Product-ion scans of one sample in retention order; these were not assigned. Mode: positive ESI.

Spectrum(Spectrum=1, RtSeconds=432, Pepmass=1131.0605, peakList=[(1131.0658, 51), (1128.4960, 8), (928.4943, 5), (927.4968, 13), (913.5072, 5), (842.4348, 5), (822.3887, 10), (812.4761, 10), (700.3881, 5), (699.3805, 17), (656.3199, 5), (570.3257, 13), (569.3327, 23), (568.3271, 100), (499.2866, 8), (498.2979, 27), (497.2851, 82), (489.2634, 10), (488.2505, 71), (472.2331, 5), (471.2472, 26), (470.2379, 54), (428.2202, 5), (426.2536, 5), (389.1937, 5), (371.1724, 15), (353.1583, 5), (297.1714, 5), (288.1343, 5), (274.1826, 5), (273.1759, 24), (272.1711, 84), (270.1253, 10), (226.1284, 10), (201.0907, 5), (70.0651, 5)])

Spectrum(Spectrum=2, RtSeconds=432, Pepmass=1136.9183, peakList=[(1134.9210, 41), (1134.7649, 31), (1134.6370, 21), (1134.4950, 21), (1134.3387, 21), (1131.7843, 31), (1131.4865, 31), (1131.3541, 41), (1131.2028, 41), (1131.0658, 41), (913.4817, 21), (812.4722, 21), (700.3769, 41), (699.3990, 21), (664.0908, 10), (660.4236, 10), (647.3248, 10), (639.0524, 10), (627.0690, 10), (604.2299, 10), (598.7633, 10), (595.4254, 10), (590.4189, 10), (570.3459, 10), (569.3428, 31), (568.3271, 67), (498.3010, 21), (497.2882, 100), (489.2634, 21), (488.2474, 41), (471.2533, 21), (470.2410, 78), (371.1751, 31), (273.1782, 21), (272.1664, 85), (152.0631, 21)])

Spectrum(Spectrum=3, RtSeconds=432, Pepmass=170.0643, peakList=[(124.0915, 16), (96.0710, 5), (83.0638, 8), (72.0840, 100), (70.0675, 9)])

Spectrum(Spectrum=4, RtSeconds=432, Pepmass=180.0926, peakList=[(157.0213, 7), (134.0999, 11), (124.0931, 19), (96.0697, 7), (95.0640, 7), (90.9253, 7), (85.0312, 7), (83.0651, 7), (72.0828, 100), (70.0675, 11), (56.9660, 19), (56.0521, 7), (55.0570, 7), (45.0351, 11)])

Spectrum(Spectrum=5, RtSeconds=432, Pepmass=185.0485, peakList=[(167.0725, 13), (157.1693, 7), (146.1448, 7), (143.1682, 7), (142.0639, 6), (137.0288, 6), (136.0484, 6), (134.8626, 6), (126.0072, 27), (125.0059, 46), (113.9636, 7), (112.0126, 7), (111.0568, 13), (109.8840, 7), (105.1137, 13), (102.9735, 13), (102.0174, 7), (98.9869, 40), (97.1055, 7), (96.0683, 13), (95.0695, 7), (87.1016, 100), (84.0079, 7), (80.9740, 13), (77.0949, 7), (75.9455, 7), (72.0793, 34), (70.0687, 7), (61.0866, 13), (60.0792, 7), (57.0710, 7), (56.9660, 7), (47.9790, 6), (47.0452, 6), (46.0375, 7), (45.0370, 7)])

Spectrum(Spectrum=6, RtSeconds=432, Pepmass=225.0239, peakList=[(180.0867, 5), (165.1399, 5), (136.0271, 20), (125.0012, 5), (123.0589, 5), (113.1115, 5), (101.0106, 8), (98.9841, 11), (97.0335, 5), (96.0821, 74), (90.0190, 100), (88.0247, 25), (87.1003, 5), (84.0878, 5), (83.0011, 8), (82.0652, 8), (70.0652, 19), (69.0735, 5), (56.0479, 5), (44.0512, 5)])

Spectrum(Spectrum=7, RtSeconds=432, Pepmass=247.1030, peakList=[(148.0675, 12), (136.0648, 100), (119.0388, 5), (84.0453, 6), (70.0652, 5)])

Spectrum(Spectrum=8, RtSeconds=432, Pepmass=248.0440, peakList=[(137.0667, 15), (136.0665, 17), (72.0816, 100), (70.0663, 5)])

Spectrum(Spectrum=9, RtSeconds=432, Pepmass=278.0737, peakList=[(145.0527, 4), (127.0411, 9), (116.0146, 9), (98.9869, 100), (97.0308, 13), (85.0286, 29), (80.9765, 7), (69.0350, 8), (61.0295, 5)])

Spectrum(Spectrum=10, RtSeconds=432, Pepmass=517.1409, peakList=[(348.0824, 100), (170.0630, 25), (136.0665, 80), (98.9869, 32), (85.0299, 5)])

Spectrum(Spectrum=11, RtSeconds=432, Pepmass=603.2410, peakList=[(601.3802, 6), (585.2368, 14), (456.2370, 6), (423.1867, 6), (375.1689, 14), (374.1679, 26), (365.1809, 6), (359.2005, 6), (348.0824, 39), (345.1545, 6), (327.1300, 100), (291.1338, 8), (278.9224, 19), (273.1320, 8), (259.1003, 14), (236.7582, 6), (227.1039, 6), (170.0612, 6), (147.0773, 8), (136.0648, 11), (97.0294, 6)])

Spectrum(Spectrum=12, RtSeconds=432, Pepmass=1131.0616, peakList=[(1131.0760, 19), (1128.7802, 8), (1128.6338, 8), (927.4761, 10), (884.4594, 5), (813.4745, 5), (812.4728, 8), (701.3969, 5), (700.3625, 8), (699.3810, 18), (656.3456, 5), (613.3116, 5), (603.2496, 8), (570.3396, 10), (569.3432, 25), (568.3309, 76), (566.5767, 5), (499.2932, 5), (498.2982, 27), (497.2949, 76), (490.2684, 5), (489.2513, 14), (488.2540, 62), (472.2549, 5), (471.2597, 15), (470.2383, 69), (389.1884, 8), (371.1754, 17), (327.1351, 13), (297.1619, 13), (273.1761, 19), (272.1689, 100), (270.1209, 8), (227.1272, 5), (226.1265, 13), (201.1008, 5)])

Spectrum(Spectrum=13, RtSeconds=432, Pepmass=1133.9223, peakList=[(1133.9279, 11), (1131.9316, 11), (1131.7709, 60), (1131.6196, 56), (1131.4730, 100), (1131.3407, 46), (1131.2178, 17), (1129.2146, 8), (1064.7264, 8), (928.4907, 8), (927.5060, 11), (913.4993, 8), (824.4621, 8), (701.3782, 8), (700.3848, 8), (699.3661, 16), (570.3430, 15), (569.3331, 35), (568.3343, 80), (498.2951, 19), (497.2949, 49), (489.2607, 22), (488.2478, 35), (471.2476, 14), (470.2383, 48), (389.1939, 18), (372.1697, 8), (371.3677, 5), (371.1727, 14), (353.1665, 5), (297.1692, 8), (273.1738, 16), (272.1736, 96), (258.9442, 5), (226.1265, 26), (104.0545, 11)])

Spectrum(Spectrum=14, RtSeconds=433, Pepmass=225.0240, peakList=[(208.1931, 14), (190.8241, 5), (185.2242, 5), (165.1469, 5), (163.1160, 5), (152.1168, 5), (151.9314, 5), (149.8150, 4), (147.9510, 4), (139.1293, 9), (136.0286, 19), (135.0241, 5), (124.0288, 14), (123.0712, 5), (114.0595, 5), (113.1084, 9), (112.0497, 5), (111.0078, 5), (101.9534, 9), (101.0119, 5), (98.9840, 14), (96.0820, 66), (90.0189, 100), (89.1211, 5), (88.0286, 14), (83.0023, 9), (82.0740, 9), (70.0698, 19), (69.0699, 5), (68.0471, 5), (63.0005, 5), (61.9718, 5), (58.0712, 5), (56.0510, 9), (53.9541, 5), (44.0530, 5)])

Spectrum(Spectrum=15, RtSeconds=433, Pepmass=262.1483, peakList=[(245.1125, 6), (244.0531, 6), (202.9923, 15), (184.9737, 100), (166.9597, 14), (158.9589, 12), (98.9896, 14), (86.0971, 48), (84.0813, 35), (71.0733, 12), (44.0493, 6)])

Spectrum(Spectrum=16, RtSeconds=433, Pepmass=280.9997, peakList=[(254.1269, 12), (247.2823, 12), (245.1345, 12), (242.1227, 12), (195.1269, 12), (193.9664, 12), (184.9680, 12), (181.0686, 12), (179.9433, 12), (175.1216, 17), (159.1007, 12), (158.1007, 17), (151.0388, 6), (150.0301, 12), (149.0265, 12), (147.9596, 6), (147.1044, 6), (146.0631, 12), (145.9408, 6), (145.0661, 17), (139.0696, 6), (136.0680, 6), (135.9614, 6), (133.9501, 6), (131.0576, 12), (130.0636, 6), (127.0869, 6), (120.0883, 6), (118.0518, 6), (117.0689, 29), (86.0332, 12), (84.0825, 12), (72.0840, 12), (70.0675, 100), (69.0594, 12), (60.0475, 41)])

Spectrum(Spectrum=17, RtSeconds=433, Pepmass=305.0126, peakList=[(288.1080, 20), (286.9903, 20), (270.0975, 40), (241.1156, 20), (208.9644, 20), (201.0687, 10), (200.0934, 20), (199.1006, 10), (184.9603, 20), (184.0765, 10), (182.8487, 10), (174.0835, 20), (171.0264, 10), (170.0665, 20), (161.1119, 10), (159.0404, 10), (157.0828, 10), (156.0646, 10), (151.0319, 10), (150.0697, 20), (142.9529, 100), (139.0547, 10), (136.0696, 10), (131.0592, 10), (130.0540, 40), (129.0989, 10), (128.0329, 10), (124.9429, 20), (124.0804, 20), (113.0636, 10), (112.0928, 20), (110.0784, 10), (84.0413, 20), (83.0612, 20), (72.0780, 20), (70.0675, 40)])

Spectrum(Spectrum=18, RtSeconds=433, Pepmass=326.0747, peakList=[(281.0856, 5), (262.1629, 5), (261.9172, 5), (260.7835, 5), (223.8665, 5), (219.9808, 5), (209.9142, 5), (206.9661, 5), (193.8901, 5), (183.1072, 10), (182.9817, 5), (171.0668, 5), (170.0537, 5), (159.9492, 5), (157.0863, 5), (150.9628, 10), (149.0643, 5), (142.9495, 10), (123.0821, 5), (114.0655, 10), (113.0561, 15), (112.0512, 100), (99.0358, 5), (98.0341, 20), (97.0307, 20), (95.0296, 5), (85.0661, 5), (84.0800, 5), (78.9881, 5), (72.0852, 15), (70.0698, 5), (69.0501, 5), (59.0250, 5), (57.0699, 5), (44.9502, 5), (41.0403, 5)])

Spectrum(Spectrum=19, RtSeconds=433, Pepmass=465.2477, peakList=[(465.2531, 100), (414.8638, 14), (344.0219, 14), (335.4017, 7), (305.8217, 7), (303.0484, 7), (296.0990, 7), (293.1055, 7), (292.9515, 7), (288.9984, 7), (262.1583, 56), (260.8107, 7), (260.2119, 7), (250.9823, 7), (245.0773, 7), (244.1453, 7), (234.0691, 7), (218.1835, 7), (208.0695, 7), (205.0700, 7), (204.0971, 14), (199.1185, 7), (193.9664, 7), (186.0897, 14), (175.1346, 7), (156.0593, 7), (149.8890, 7), (144.0674, 7), (142.9025, 7), (136.8330, 7), (136.0483, 7), (130.0620, 7), (127.0504, 7), (126.0576, 22), (118.0930, 14), (112.0914, 14)])

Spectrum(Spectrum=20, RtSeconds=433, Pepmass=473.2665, peakList=[(465.2409, 100), (450.0111, 67), (434.5189, 33), (429.1541, 33), (423.8515, 33), (405.7091, 33), (358.1355, 100), (357.1468, 33), (353.1265, 67), (344.0741, 33), (342.9957, 33), (317.2039, 33), (310.9798, 33), (307.0567, 33), (301.1821, 33), (286.1291, 33), (279.9887, 33), (273.1108, 33), (262.1561, 33), (253.0549, 33), (245.2775, 33), (245.1213, 33), (243.1056, 100), (240.1325, 33), (225.0877, 67), (219.9245, 33), (209.0965, 33), (191.0474, 33), (189.0287, 33), (163.1124, 33), (143.0386, 33), (136.0352, 33), (129.1085, 33), (123.0572, 67), (97.0279, 33), (86.0971, 67)])

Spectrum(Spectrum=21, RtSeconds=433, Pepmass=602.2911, peakList=[(505.3086, 13), (489.2104, 13), (471.1799, 13), (467.1952, 13), (408.2522, 13), (399.2245, 13), (380.0405, 13), (374.1674, 100), (325.0588, 32), (324.0866, 6), (319.7822, 6), (316.1511, 6), (311.1930, 6), (310.1971, 13), (305.1364, 6), (298.2236, 6), (297.1083, 6), (290.3331, 6), (280.1369, 6), (279.0090, 6), (227.1185, 13), (217.1986, 6), (216.1271, 6), (214.1317, 6), (213.0247, 6), (204.0890, 6), (199.1125, 6), (196.1254, 6), (191.1212, 6), (175.1458, 6), (146.0767, 6), (129.1085, 6), (112.0542, 13), (97.0348, 6), (91.1263, 6), (70.0686, 13)])

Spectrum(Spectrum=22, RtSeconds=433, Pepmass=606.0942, peakList=[(478.6528, 6), (444.0298, 9), (388.0770, 6), (374.1729, 6), (346.0529, 100), (325.0563, 6), (232.0052, 6)])

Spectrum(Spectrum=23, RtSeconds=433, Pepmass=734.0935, peakList=[(636.1671, 20), (606.0931, 20), (602.3276, 20), (586.7432, 20), (583.3440, 20), (545.6580, 20), (511.9614, 20), (511.8311, 20), (510.4140, 20), (508.7357, 20), (498.1408, 20), (494.4246, 20), (492.5171, 20), (491.4199, 20), (488.0796, 20), (479.3141, 20), (474.0365, 20), (444.3171, 20), (434.4135, 20), (434.0913, 20), (428.0514, 20), (423.4205, 20), (410.0232, 20), (348.0794, 60), (346.0503, 100), (329.9904, 20), (293.1512, 20), (272.1942, 20), (215.2643, 20), (174.9765, 20), (145.1033, 20), (142.9832, 20), (136.0516, 20), (118.9712, 20), (57.0359, 20), (47.9906, 20)])

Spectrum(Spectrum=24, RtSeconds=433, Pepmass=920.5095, peakList=[(914.8369, 23), (913.6810, 16), (883.8065, 16), (874.1692, 16), (829.3229, 16), (626.3405, 16), (555.3059, 23), (531.6590, 16), (507.3800, 8), (436.4457, 8), (421.2226, 23), (410.2509, 16), (357.2238, 8), (355.2000, 8), (352.1922, 8), (351.1960, 16), (350.1906, 100), (340.2216, 8), (338.2156, 8), (324.7827, 8), (322.0531, 8), (318.7502, 8), (299.0105, 8), (296.1837, 8), (256.1360, 8), (245.0905, 8), (240.1434, 8), (226.1284, 8), (225.7545, 8), (209.1737, 8), (182.0950, 16), (169.1039, 31), (159.0972, 16), (116.1174, 16), (72.0816, 16), (70.0675, 16)])

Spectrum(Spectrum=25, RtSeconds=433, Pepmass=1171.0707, peakList=[(1163.3376, 50), (1134.3384, 100), (1131.6467, 50), (1063.0338, 50), (1028.1436, 50), (1012.3740, 50), (992.1660, 50), (983.2926, 50), (983.0414, 50), (974.1740, 75), (911.0704, 50), (868.7054, 25), (866.3708, 25), (865.3287, 25), (864.6384, 25), (862.5446, 25), (851.8342, 25), (836.4246, 25), (831.2666, 25), (814.4479, 25), (777.5087, 25), (734.9089, 25), (700.3804, 75), (568.3236, 75), (497.2849, 50), (488.2504, 50), (468.4871, 25), (422.2818, 25), (421.2342, 50), (401.1616, 50), (400.1939, 25), (396.9225, 25), (381.2524, 25), (350.1854, 25), (348.3075, 25), (272.1733, 50)])

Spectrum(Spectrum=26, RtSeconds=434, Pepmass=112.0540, peakList=[(112.0527, 28), (101.9520, 12), (101.0614, 12), (99.9259, 12), (99.0749, 12), (98.0703, 12), (95.9814, 12), (95.8589, 14), (95.0296, 100), (94.0512, 28), (92.0611, 12), (91.0070, 12), (89.8976, 12), (87.8757, 12), (72.8796, 12), (69.9311, 14), (69.0582, 14), (68.0158, 28), (67.9034, 12), (67.0296, 56), (66.9008, 12), (65.9296, 12), (63.9387, 14), (63.0618, 14), (59.0649, 12), (55.9080, 12), (54.9027, 12), (52.0196, 28), (49.9764, 12), (48.9996, 12), (47.9819, 12), (43.9253, 12), (43.0366, 14), (42.9021, 12), (40.9666, 12), (40.0204, 12)])

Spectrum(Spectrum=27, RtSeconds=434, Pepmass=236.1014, peakList=[(229.2584, 28), (209.8939, 28), (190.0929, 28), (163.1286, 28), (153.8638, 57), (148.0896, 14), (147.0669, 14), (145.0813, 14), (144.0877, 14), (136.0696, 14), (130.1101, 14), (129.1085, 28), (125.0670, 71), (124.0616, 57), (123.0603, 100), (122.9294, 14), (122.0738, 14), (120.0836, 14), (117.0552, 14), (110.0710, 14), (109.0457, 14), (106.0725, 14), (105.0329, 14), (102.0599, 14), (101.0557, 14), (98.0661, 28), (86.0527, 14), (85.0453, 14), (84.0825, 71), (83.0407, 14), (72.0816, 98), (70.0675, 71), (62.9302, 28), (56.0563, 28), (52.9114, 14), (41.0394, 14)])

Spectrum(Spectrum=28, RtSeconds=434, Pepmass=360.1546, peakList=[(360.1570, 7), (324.1448, 5), (263.0966, 9), (245.0927, 5), (213.0924, 9), (209.0965, 5), (185.0980, 17), (171.0797, 5), (130.0540, 7), (112.0542, 98), (102.0542, 5), (97.0362, 5), (70.0651, 100), (67.0296, 5)])

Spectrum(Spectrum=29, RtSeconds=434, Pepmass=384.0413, peakList=[(270.0074, 20), (269.1399, 5), (256.0303, 5), (255.0687, 5), (254.9588, 5), (252.0968, 5), (240.0715, 5), (236.9656, 5), (234.1121, 15), (224.8031, 5), (216.0919, 10), (213.0986, 5), (204.9875, 5), (198.9955, 5), (182.0779, 5), (180.9892, 10), (172.0277, 15), (171.1588, 5), (158.9589, 5), (143.0437, 5), (136.0680, 10), (134.0135, 5), (133.0878, 5), (123.0603, 10), (119.8850, 5), (112.0527, 100), (102.0542, 5), (98.0216, 5), (97.0348, 10), (95.0269, 10), (85.0168, 5), (70.0722, 10), (61.0317, 5), (55.0424, 5), (45.9841, 5), (44.0512, 5)])

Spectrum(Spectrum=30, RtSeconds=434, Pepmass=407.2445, peakList=[(392.7560, 27), (310.1872, 90), (307.1256, 14), (305.9937, 14), (284.0623, 27), (283.0045, 14), (270.0121, 14), (259.7881, 27), (253.1220, 14), (249.7992, 14), (213.1293, 100), (198.9321, 14), (195.1288, 27), (188.9263, 14), (183.1700, 14), (174.9134, 14), (167.1286, 14), (157.8340, 14), (151.1269, 27), (148.0622, 14), (147.1197, 27), (144.8157, 14), (139.0663, 14), (136.0663, 14), (134.0412, 14), (130.0540, 27), (126.0623, 41), (124.0335, 14), (120.0667, 14), (116.0705, 27), (115.0492, 14), (112.0527, 41), (98.0648, 27), (89.9362, 14), (70.0663, 69), (57.9245, 14)])

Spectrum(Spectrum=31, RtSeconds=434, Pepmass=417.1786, peakList=[(328.1803, 26), (302.0950, 13), (300.1562, 13), (298.9789, 13), (296.0821, 26), (285.9389, 13), (284.1025, 26), (280.9514, 13), (278.1059, 13), (271.1170, 13), (256.1427, 13), (245.0861, 26), (244.1651, 13), (242.1096, 13), (239.0383, 13), (227.1164, 13), (214.1256, 13), (213.1355, 13), (196.0801, 13), (187.0764, 26), (186.2201, 13), (185.0922, 26), (180.0941, 13), (171.0687, 13), (170.0665, 13), (164.0669, 13), (155.0882, 38), (150.0078, 13), (136.0713, 13), (130.9611, 13), (129.1021, 13), (127.0885, 64), (126.0481, 13), (117.9174, 13), (116.0705, 13), (70.0663, 100)])

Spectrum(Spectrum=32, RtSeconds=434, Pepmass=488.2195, peakList=[(470.2134, 67), (355.1206, 33), (353.1688, 67), (342.1503, 33), (341.1632, 100), (334.9489, 33), (327.1932, 33), (317.8125, 33), (316.1286, 33), (313.1646, 100), (312.2574, 33), (298.9886, 33), (291.8317, 33), (284.1452, 67), (282.0714, 33), (276.2505, 33), (263.1354, 33), (259.1045, 33), (245.1235, 33), (244.1366, 100), (240.1020, 33), (229.1244, 67), (213.8727, 33), (212.1088, 33), (211.0764, 33), (201.1005, 33), (198.0985, 33), (187.0822, 33), (173.1724, 33), (168.8189, 33), (168.0729, 33), (167.0251, 33), (164.2091, 33), (155.0882, 67), (141.0922, 33), (70.0663, 67)])

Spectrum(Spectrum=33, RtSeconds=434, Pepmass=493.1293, peakList=[(488.2721, 6), (324.0815, 6), (170.0629, 100), (112.0542, 35), (72.0816, 22)])

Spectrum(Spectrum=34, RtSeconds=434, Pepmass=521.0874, peakList=[(451.4761, 20), (426.8513, 20), (389.4375, 17), (388.7584, 17), (387.8583, 17), (386.9759, 17), (386.3541, 17), (384.7701, 17), (384.4669, 17), (366.1560, 20), (365.0462, 20), (359.0137, 60), (340.8570, 20), (321.7959, 20), (317.2941, 17), (308.0450, 20), (277.0640, 20), (269.9659, 40), (261.0332, 60), (244.0948, 20), (243.0355, 20), (235.0118, 20), (232.8194, 20), (231.1519, 20), (225.0329, 20), (201.1005, 20), (196.9706, 60), (185.0464, 20), (170.0629, 60), (163.0693, 40), (160.1945, 20), (156.0628, 20), (145.0559, 60), (127.0425, 20), (98.9896, 100), (96.0517, 20)])

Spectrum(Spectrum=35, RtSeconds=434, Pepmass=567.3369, peakList=[(567.3424, 82), (550.1351, 6), (452.2737, 8), (438.2915, 8), (421.1044, 6), (355.2106, 22), (337.2057, 9), (310.1897, 100), (306.0847, 6), (213.1273, 9), (195.1170, 8), (177.0387, 14), (126.0560, 6)])

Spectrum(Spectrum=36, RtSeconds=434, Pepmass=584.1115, peakList=[(567.3391, 17), (405.0356, 7), (385.1231, 7), (355.2027, 7), (324.0688, 61), (310.1848, 16), (308.0992, 7), (306.0872, 7), (229.0946, 7), (185.0464, 7), (177.0405, 7), (112.0512, 100), (97.0321, 10)])

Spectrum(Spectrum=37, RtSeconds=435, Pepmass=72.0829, peakList=[(70.0709, 50), (64.9439, 43), (63.2282, 43), (63.1087, 50), (62.4173, 43), (62.1190, 43), (61.5013, 43), (60.8999, 43), (59.9006, 43), (58.0197, 43), (57.7076, 43), (57.2962, 43), (57.0592, 50), (56.2901, 43), (56.0531, 50), (55.6582, 43), (55.2824, 43), (54.8423, 43), (54.1514, 43), (53.7035, 43), (53.3067, 43), (53.0371, 50), (52.9175, 43), (52.5694, 43), (52.1819, 50), (51.9051, 43), (50.9367, 43), (48.9612, 43), (47.8991, 43), (44.9445, 43), (42.9666, 43), (42.0403, 100), (41.0430, 43)])

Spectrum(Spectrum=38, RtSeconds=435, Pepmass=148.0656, peakList=[(106.9092, 8), (102.0569, 6), (85.0492, 36), (84.0464, 100), (74.0081, 8), (57.0550, 4), (56.0499, 42), (42.0448, 4), (41.0394, 33)])

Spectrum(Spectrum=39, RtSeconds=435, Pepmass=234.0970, peakList=[(123.0586, 100), (106.0319, 4), (84.0477, 11), (80.0508, 5), (56.0510, 11)])

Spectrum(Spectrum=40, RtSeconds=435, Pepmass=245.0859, peakList=[(207.8808, 9), (184.0802, 9), (162.9795, 4), (159.0917, 4), (156.0171, 9), (155.0758, 9), (152.9689, 4), (151.8654, 4), (144.0775, 4), (142.0352, 28), (140.0158, 4), (134.8624, 4), (134.0492, 9), (125.0025, 4), (123.0602, 100), (116.0386, 9), (114.0429, 9), (112.0571, 9), (111.0462, 4), (109.0119, 4), (108.0515, 4), (106.0377, 4), (102.9690, 13), (101.0260, 4), (99.0525, 4), (86.0996, 9), (84.0464, 32), (83.0419, 4), (80.0495, 17), (76.0850, 4), (72.0708, 4), (70.0674, 17), (68.0540, 4), (60.9888, 4), (56.0510, 13), (51.0662, 4)])

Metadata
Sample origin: Homo sapiens
Instrument: ABI Sciex 6600 TripleTOF
Material: breast cancer cells
Strain: MCF-7
Genotype: YEATS8 knockdown
Run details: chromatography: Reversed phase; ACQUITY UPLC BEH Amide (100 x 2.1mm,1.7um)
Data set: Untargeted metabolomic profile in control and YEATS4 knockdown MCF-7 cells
